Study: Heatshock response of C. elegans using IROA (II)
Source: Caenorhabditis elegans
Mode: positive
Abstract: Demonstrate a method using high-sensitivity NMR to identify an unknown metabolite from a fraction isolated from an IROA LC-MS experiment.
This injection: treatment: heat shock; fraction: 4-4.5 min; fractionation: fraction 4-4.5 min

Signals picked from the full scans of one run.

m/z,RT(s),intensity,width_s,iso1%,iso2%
325.237,236,1.2e6,3,-,-
285.178,236,6.2e5,2,-,-
284.676,236,5.6e5,2,-,-
296.717,236,5.0e5,2,-,-
189.124,237,2.5e6,3,-,-
387.095,237,2.3e6,2,-,-
164.093,237,2.2e6,2,-,-
171.117,237,2.2e6,2,-,-
297.102,237,1.8e6,3,18,-
195.144,237,1.5e6,3,-,-
190.127,237,1.4e6,3,-,-
170.113,237,1.1e6,3,-,-
101.082,237,9.5e5,1,-,-
396.125,237,8.1e5,2,-,-
165.097,237,8.0e5,3,-,-
144.103,237,7.5e5,3,-,-
405.137,237,7.5e5,3,-,-
208.799,237,7.1e5,3,-,-
406.140,237,5.4e5,3,-,-
282.120,237,5.2e5,2,-,-
453.763,237,5.2e5,3,62,-
357.215,237,4.9e5,4,-,-
191.130,237,9.9e5,3,-,-
142.086,237,8.8e5,2,-,-
197.150,237,7.7e5,3,-,-
222.113,237,4.8e5,3,-,-
235.156,237,4.8e5,2,-,-
137.119,238,5.8e6,2,-,-
133.105,238,1.8e6,2,14,-
136.116,238,1.7e6,2,-,-
336.106,238,7.7e5,3,-,-
335.102,238,7.1e5,3,-,-
312.176,238,7.0e5,3,-,-
303.145,238,6.4e5,3,-,-
343.079,238,5.8e5,2,-,-
127.076,238,1.8e6,2,-,-
325.069,238,9.7e5,3,-,-
163.097,238,6.7e5,2,-,-
309.166,238,6.6e5,3,-,-
326.072,238,5.2e5,2,-,-
